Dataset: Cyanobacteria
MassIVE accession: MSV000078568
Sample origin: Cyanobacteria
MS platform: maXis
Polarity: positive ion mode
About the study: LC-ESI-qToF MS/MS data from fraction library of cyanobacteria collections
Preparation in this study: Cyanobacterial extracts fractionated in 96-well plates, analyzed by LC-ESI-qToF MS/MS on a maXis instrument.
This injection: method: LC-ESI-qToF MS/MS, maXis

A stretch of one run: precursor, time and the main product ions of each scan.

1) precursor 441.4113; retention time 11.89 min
>20%: 126.9762	189.0234	214.2153	231.0970	236.0994	244.2832	253.1286	275.1456	304.9907	326.3434	365.1759	371.1506	371.8294	373.1735	379.1550	385.1918	395.3644	438.2393	438.4569	439.2804	439.5020	439.5217

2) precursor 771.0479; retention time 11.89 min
<20%: 158.9608	227.9609	294.9353	308.1518	363.9260	475.2168	534.4351	635.8690	702.8572	726.4926	769.4717	769.5204 | >20%: 226.9507	362.9277	430.9140	498.8928	566.8806	634.8701	703.5142	704.5069	767.5223	768.5143

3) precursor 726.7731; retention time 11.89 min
<20%: 521.8423 | >20%: 158.9623	181.0446	209.0831	226.9490	253.0725	265.9560	300.9663	316.6716	391.2739	419.2691	439.2623	494.9713	499.2368	551.3861	612.3601	685.4376	686.4387	687.4422	717.5383	723.4907	724.4933

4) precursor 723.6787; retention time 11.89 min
<20%: 181.0423	253.0716	440.9583	447.8996	448.8820	500.2415	508.9418	551.3898	570.4831	657.3594	681.5340	719.8240	721.5812 | >20%: 158.9675	226.9535	419.2769	420.2807	499.2428	611.3711	612.3729	685.4321	686.4250

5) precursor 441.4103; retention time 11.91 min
>20%: 155.0644	197.9800	242.2419	257.0954	273.0907	275.1166	276.1142	310.2821	315.1589	316.1169	371.1578	372.1643	427.2175	437.2279	438.2404	438.4586	438.5014	439.0104	439.2342	439.4024	439.5004

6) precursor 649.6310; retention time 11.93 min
<20%: 122.0961	167.0685	169.0764	195.0636	202.0742	213.0790	243.9432	280.1357	362.9202	379.9226	423.1996	432.3326	447.9558	477.3152	481.2592	535.3219	536.3256	589.4430	604.4368	632.6436	646.3956 | >20%: 647.4446

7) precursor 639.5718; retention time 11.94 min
>20%: 107.9708	141.0500	145.0983	150.1264	158.9661	193.0609	200.9501	253.0657	255.2290	257.2738	283.2621	311.2917	330.0458	363.9329	436.9439	439.1851	554.3197	569.3092	636.4804	637.4145	637.5126	639.5681

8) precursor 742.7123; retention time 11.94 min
<20%: 218.8446	272.8734	481.2745	625.0917	684.5408 | >20%: 158.9597	226.9540	251.0913	265.9644	269.0981	463.2292	469.9278	575.3658	608.8372	630.3900	635.3790	643.3353	673.6602	675.8746	687.4770	740.4775	740.5208

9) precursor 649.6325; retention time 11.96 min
>20%: 107.0487	153.0573	167.0723	177.0539	195.0762	211.0562	213.0746	226.9477	280.9557	362.9270	423.1993	432.3181	441.3006	477.3237	515.9016	535.3217	584.3738	589.4337	590.4376	646.4734	647.4495	647.5314

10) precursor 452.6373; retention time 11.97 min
>20%: 90.9808	113.0937	143.0374	152.0023	182.9001	188.9993	219.9116	226.9512	228.2660	265.9794	317.9236	385.1690	385.2280	413.2635	436.6789	448.2679

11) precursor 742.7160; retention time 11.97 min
>20%: 143.0876	158.9600	226.9512	235.2845	251.0911	255.2419	265.9859	269.1143	306.1393	362.9239	381.3015	401.9385	469.9241	498.8907	567.8975	605.8956	630.4019	633.4364	675.5184	684.5259	687.4716	709.3810

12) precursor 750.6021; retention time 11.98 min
<20%: 251.0923	653.3195	687.4979	693.3528	694.3585	695.3501	712.3867	713.3844	747.5062	748.5099 | >20%: 709.3845	710.3870	711.3836

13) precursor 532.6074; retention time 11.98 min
>20%: 147.0807	158.9692	159.9677	163.0545	226.9528	245.9581	328.1597	351.1708	359.2181	366.1360	408.9492	430.9162	436.2151	450.3702	489.4215	497.3192	498.9312	529.3300	529.4226	529.7206	529.8181	530.8478

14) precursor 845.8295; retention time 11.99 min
>20%: 226.9535	251.0938	265.9625	279.0906	281.1055	298.1016	336.9403	441.3064	453.5554	561.3304	573.1896	673.4786	674.4503	725.1843	785.5883	796.7043	841.7592	842.6595	843.5106	843.6027	843.6842	844.1063

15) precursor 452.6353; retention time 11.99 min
>20%: 144.9361	154.0632	179.0305	197.9752	217.0714	221.1506	228.2670	228.9680	256.3122	314.9659	315.0048	351.1450	379.1343	383.1119	385.1949	450.1948	450.2984	450.3660

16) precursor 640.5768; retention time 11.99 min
>20%: 136.1133	226.9503	231.0320	235.0841	235.1390	283.2642	310.3080	362.9445	391.2842	401.9420	438.9580	448.9230	469.2273	499.3490	569.3184	573.3563	596.5359	603.3442	637.4551	637.4902	638.5166	640.5836

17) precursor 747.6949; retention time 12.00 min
<20%: 187.0744	205.0869	251.0928	269.1020	270.0997	515.3311	575.3580	627.4585	653.3152	654.3201	687.4868	693.3464	694.3487	695.3473	712.3835	744.5401	745.5502 | >20%: 709.3811	710.3839	711.3815

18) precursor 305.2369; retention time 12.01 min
>20%: 92.0564	129.9852	150.0340	245.1836	253.0027	303.1161	303.1483	303.1894	305.2409

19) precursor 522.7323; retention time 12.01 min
>20%: 184.8827	226.9565	231.0886	270.3215	282.3149	298.3540	309.1827	320.8629	324.7719	341.1817	388.8513	395.2549	455.2715	479.2389	479.4324	480.4288	481.4367	481.5415	492.5542	505.3562	520.5765	521.1987

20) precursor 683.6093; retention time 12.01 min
>20%: 91.0492	136.1151	147.0633	150.1023	158.9613	175.9548	226.9521	249.2066	258.2197	265.9645	271.1510	327.2867	360.0468	362.9280	401.2426	429.0842	469.9267	613.3449	614.3536	667.6090	680.7675	681.5447

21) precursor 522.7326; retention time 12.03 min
>20%: 112.0656	123.0964	149.0170	155.0694	158.9612	184.8860	270.2474	280.2925	305.1793	317.1082	320.8644	335.2647	349.6685	442.3060	455.3014	456.3091	469.2470	478.4141	481.3712	519.8096	520.4793	520.5717

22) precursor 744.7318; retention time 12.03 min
<20%: 161.1336	187.0742	189.0910	205.0863	226.9471	252.1029	262.1344	270.1037	308.1483	430.9104	469.9270	572.3885	573.3936	575.3519	630.3952	685.5185	687.4803	742.5232 | >20%: 233.0818	251.0931	269.1033	709.3818

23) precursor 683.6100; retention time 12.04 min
>20%: 167.0492	181.0481	222.1273	225.0907	226.9471	252.8761	254.3051	324.1160	341.0140	345.1957	381.1307	430.0890	613.3360	636.3356	640.5436	641.0423	665.6671	680.5372	680.5782	681.3282	681.4208	683.6141

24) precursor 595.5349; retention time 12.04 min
>20%: 127.0327	161.0023	183.1020	215.0992	226.9512	227.9536	243.1130	252.8730	268.2950	294.9312	320.8716	347.1541	375.2646	395.1876	415.2892	427.9582	430.9228	488.3373	520.6003	525.2866	593.4603	593.5133

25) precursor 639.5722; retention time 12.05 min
>20%: 136.1155	148.1613	150.1288	164.1512	211.0693	226.9517	265.9608	283.2693	296.3296	302.2121	303.1259	401.9625	411.3656	431.9408	437.0255	482.2637	497.2924	505.6107	569.3236	607.9025	637.4081	637.5730

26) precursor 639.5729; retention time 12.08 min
>20%: 95.0860	122.0982	129.9855	159.9717	179.0940	225.0762	225.1091	226.9536	233.1565	284.1203	303.1602	401.9353	497.2799	513.2581	520.5802	566.9035	569.3123	570.3021	578.7277	612.2955	636.9946	637.5476

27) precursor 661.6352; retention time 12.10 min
>20%: 151.0738	179.0746	197.0939	225.0773	226.9558	247.0694	265.3151	320.8614	362.9309	377.1969	378.1926	387.2386	430.9177	441.9720	456.8436	549.3417	550.3380	615.4553	658.3773	659.3055	659.4764	661.6414

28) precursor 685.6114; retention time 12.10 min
<20%: 221.0850	225.0791	226.9533	243.9415	271.0826	294.9402	301.2163	341.0242	341.1602	359.0212	363.1651	430.1020	430.9079	467.3564	470.9389	476.0044	495.5669	562.4116	614.3600	656.4343	683.0912 | >20%: 683.4362

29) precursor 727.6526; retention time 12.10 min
<20%: 158.9741	177.1290	198.9727	200.9478	226.9522	270.9745	321.1181	363.3055	369.0215	437.2371	486.9278	518.3961	547.7625	549.3314	592.8184	663.4677	687.4385	725.3755	725.5310 | >20%: 661.4700	685.4371	686.4388

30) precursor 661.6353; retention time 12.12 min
<20%: 151.0751	179.0687	197.9883	226.0765	226.9518	252.8735	307.0868	325.0866	419.1968	439.2139	440.2167	495.2628	551.3415	658.5091	658.5707 | >20%: 197.0810	225.0735	377.1926	437.2121	549.3400	550.3418	658.3702

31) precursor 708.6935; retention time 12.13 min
<20%: 158.9631	226.9532	243.9366	362.9304	383.1454	438.7768	495.3613	497.2702	542.3077	552.3300	569.3301	639.4085	665.4634	705.4234	705.5064 | >20%: 439.2043	495.2654	496.2687	551.3276	607.3896	663.4523	664.4555

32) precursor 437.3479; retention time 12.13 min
>20%: 150.1339	185.8964	232.9825	254.8955	265.9825	355.0952	366.9964	371.1530	377.2250	395.0489	404.2531	435.2186	435.2994

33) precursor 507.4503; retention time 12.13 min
>20%: 129.9897	226.2533	226.9482	232.9841	242.2883	243.9422	256.2643	270.9706	284.3005	333.6743	336.7307	421.2236	437.2411	438.2411	439.2604	441.2993	450.4652	464.1359	465.4099	504.4276	505.3507	505.5374

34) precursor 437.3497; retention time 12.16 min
>20%: 134.9981	149.0293	175.9543	226.0703	226.9567	252.8678	300.9767	301.8956	355.1470	371.1574	435.1823	435.2430

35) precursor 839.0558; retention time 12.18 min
<20%: 158.9651	174.0795	328.1590	346.1664	414.4284	417.2727	430.9090	498.8952	558.3074	634.8817	670.4258	685.4261	702.8583	722.5288	731.4476	772.4714	782.5482	785.5890 | >20%: 173.0783	226.9511	362.9243	566.8913

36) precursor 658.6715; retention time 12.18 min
<20%: 179.0708	208.0689	226.0809	243.0852	383.1361	432.2313	437.2137	439.2016	546.3716	550.3436	602.4443	607.3884 | >20%: 161.0570	207.0648	225.0753	377.1900	489.3160	490.3190	495.2647	549.3383	601.4447	656.4876

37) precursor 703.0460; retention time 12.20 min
<20%: 130.8708	289.0921	362.9257	383.1334	431.9120	498.9045	559.8768	566.8851	591.3918	607.3884	685.4304	685.4653	699.5757	700.5927 | >20%: 158.9646	226.9519	430.9104	439.2015	495.2627	551.3240	663.4465	701.4150

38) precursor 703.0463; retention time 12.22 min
<20%: 90.9711	327.0735	383.1329	439.1954	486.4032	498.9020	566.8931	591.3906	607.3898	685.4309	699.4673	699.5113	700.5193	701.4089 | >20%: 158.9614	226.9507	294.9423	362.9233	430.9149	495.2644	551.3240	663.4526

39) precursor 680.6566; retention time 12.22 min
<20%: 226.9522	315.3382	383.1318	384.1402	440.2010	497.2699	545.2993	552.3330	553.3195	578.8349	607.3914	608.3886	662.4042	665.4559	677.4344	678.4420 | >20%: 439.2055	495.2647	496.2676	551.3275	663.4533	664.4551

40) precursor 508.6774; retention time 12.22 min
>20%: 129.9985	226.9493	256.2617	274.7926	281.1485	287.1521	304.2267	327.3398	371.1721	372.9660	377.0735	379.9303	403.9522	434.1783	438.2400	441.2874	442.3191	467.4259	488.3095	499.9149	505.8269	506.2566

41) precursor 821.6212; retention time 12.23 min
<20%: 156.1357	157.0762	161.1089	164.1443	219.1063	242.9386	360.3063	447.9382	488.3347	622.9237	685.7689	757.9255	775.5588	817.4666	817.5258	819.5166	821.6153 | >20%: 163.1270	226.9504	430.9287	685.4359	686.4385

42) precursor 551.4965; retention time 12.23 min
<20%: 158.9646	320.2793	389.2167	422.4223	482.2608	484.2641	508.7488	510.5186	513.4495	535.2589	549.3510 | >20%: 127.0413	171.0638	177.1096	180.9057	226.2648	254.2822	265.9583	284.2933	365.1189	508.5472	509.5485

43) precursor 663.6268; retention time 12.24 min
<20%: 161.0635	207.0669	225.0750	226.9500	308.1163	362.9285	383.1440	430.9062	440.2109	489.3175	490.3125	496.2661	549.3418	551.3345	601.4376	607.3894	608.3936	659.5123	660.5033 | >20%: 439.2003	495.2672	661.4650

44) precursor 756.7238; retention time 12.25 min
<20%: 216.9225	219.1451	230.9251	243.9450	246.1512	252.8665	257.0953	317.1648	321.1428	532.3181	535.3383	696.5163 | >20%: 94.0648	226.9512	228.1403	320.1494	584.3831	644.4053	685.4366	686.4402	687.4475	753.5041

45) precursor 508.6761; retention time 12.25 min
>20%: 127.0348	134.0844	155.1436	172.9748	180.9597	236.1398	254.2779	257.9351	265.9607	284.2942	300.9601	305.7981	329.7353	379.9156	404.3452	421.2137	441.4191	447.9182	464.2860	501.8398	505.1839	508.6799

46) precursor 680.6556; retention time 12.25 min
<20%: 158.9662	226.9559	340.2743	355.2152	383.1410	418.1687	440.2067	552.3270	553.3456	608.3868	613.3453	627.2182	665.4572	678.1893	678.4758 | >20%: 439.2043	495.2677	496.2686	551.3257	607.3906	663.4568	664.4548

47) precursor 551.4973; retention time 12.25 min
<20%: 136.1176	162.9470	268.3046	366.2193	381.3053	464.5133	479.2691	482.3012	483.0356	485.2158	485.3430	496.2703	536.5452	549.3149	549.3961 | >20%: 226.9488	481.2648	503.4279	508.5441	513.4326	548.5193	549.4244

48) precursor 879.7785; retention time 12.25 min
<20%: 95.0896	129.9914	200.9643	209.0491	213.1442	215.0553	215.1209	218.1078	219.1107	226.9520	265.1655	265.9634	356.1534	362.9299	404.9175	430.9241	447.8888	605.9005	610.8915	678.9202	815.5042 | >20%: 217.1052

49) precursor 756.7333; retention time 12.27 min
<20%: 94.0661	275.1624	360.1655	454.2565 | >20%: 226.9503	228.1354	256.1380	274.1459	320.1492	362.9257	472.2708	584.3923	585.3965	644.4171	685.4328	686.4344	687.4353	696.5148	697.5248	698.5188	753.4498	755.2064

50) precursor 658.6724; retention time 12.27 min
<20%: 150.1268	179.0741	181.0809	252.8757	325.1048	439.2010	489.3253	490.3227	548.3708	620.4835 | >20%: 107.0877	151.0745	207.0659	225.0768	377.1927	434.2517	495.2587	546.3860	549.3363	550.3317	601.4442	655.5343

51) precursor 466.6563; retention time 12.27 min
>20%: 129.9850	149.1261	158.9638	193.0830	215.0668	226.9492	243.9320	251.0974	270.3156	303.1349	313.1341	331.1853	362.9213	411.1951	419.3164	427.2894	463.3087	463.7369	463.7804	464.2297	464.2877	464.5242

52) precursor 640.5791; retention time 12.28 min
>20%: 150.1300	158.9640	197.9713	217.1054	225.0754	226.9520	265.9621	271.1537	294.9357	305.1718	308.1369	362.9190	419.3123	430.9113	437.8932	504.9615	523.5853	544.3339	569.3229	637.3452	638.5248	638.6259

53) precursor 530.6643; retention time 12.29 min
>20%: 158.9642	173.0818	226.9518	227.9565	231.0007	240.2763	243.9219	256.9633	284.3108	285.1367	325.0694	325.0981	415.2322	430.9061	439.2563	455.3264	461.0391	482.5110	483.4731	497.2948	498.3159	522.3755

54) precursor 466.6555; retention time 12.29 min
>20%: 106.8758	127.0304	129.9874	158.9586	226.9548	231.1006	242.2904	243.9388	265.9655	277.1500	283.0708	285.1266	401.9243	430.9102	463.2725	463.7725	464.2815	464.4326	464.5262	464.7889

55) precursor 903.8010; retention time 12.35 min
<20%: 158.9657	294.9446	333.9442	359.8889	362.9298	384.8501	423.1607	430.9157	466.5321	498.8993	500.9099	566.8868	632.9183	635.8837	696.5320	697.4303	700.5867	702.8531	770.8696	771.7740 | >20%: 226.9533	634.8786

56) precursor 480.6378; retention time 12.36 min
>20%: 141.1638	161.1388	215.2250	228.2385	242.9271	243.9406	256.2642	257.2635	284.3012	315.0851	326.3411	327.3483	340.6640	342.2523	355.6547	372.2454	399.2368	411.1963	431.9192	441.2971	478.3038	478.7961

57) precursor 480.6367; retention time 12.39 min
>20%: 124.9379	158.9615	171.0671	226.2537	228.2304	256.2661	270.3033	284.2941	326.3447	337.1988	365.2382	393.2325	411.0027	435.7902	441.2900	442.3113	477.2856	478.2304	478.2769	478.4157	478.4905	478.7604

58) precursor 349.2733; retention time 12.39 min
>20%: 139.1052	249.1158	309.2005	347.1615	347.2580

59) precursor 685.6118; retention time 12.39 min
<20%: 135.0102	200.9515	207.0606	226.9459	227.9599	242.9271	252.8922	320.8684	367.3402	385.0411	430.8983	430.9204	441.9174	452.3938	469.3510	474.2043	517.3317	520.5790	558.3418	586.4833	683.6693 | >20%: 683.4349

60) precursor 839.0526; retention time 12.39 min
<20%: 130.1556	158.9916	173.0794	176.1451	222.1453	294.9438	301.1561	326.0572	447.9125	497.3444	617.3470	692.8658	704.6690	770.8586	771.9116	772.4793 | >20%: 158.9630	226.9515	362.9305	430.9173	566.8930	702.8692

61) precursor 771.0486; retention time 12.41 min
<20%: 108.0745	122.1035	227.9529	294.9470	298.9827	428.9514	431.9112	468.3431	499.9000	634.8757	635.9051	681.7709	704.6499	705.6475	769.4684	769.5374 | >20%: 158.9668	226.9529	362.9243	430.9154	498.8996	566.8857

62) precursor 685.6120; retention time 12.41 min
<20%: 121.0981	133.0844	173.0847	200.1223	203.1425	221.1116	225.0702	226.9517	256.9746	265.9626	282.2743	297.0763	337.2318	402.9509	430.9077	454.5125	598.3096	613.3296	665.6667	682.6746	683.5436 | >20%: 683.4370

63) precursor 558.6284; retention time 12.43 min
>20%: 129.9856	158.9693	226.9525	266.9710	269.3038	283.2694	287.1555	294.9440	321.2469	322.9610	352.3610	362.9268	372.4266	378.1192	386.9808	401.4113	447.1959	456.3178	458.9270	510.5484	512.5242	515.3284
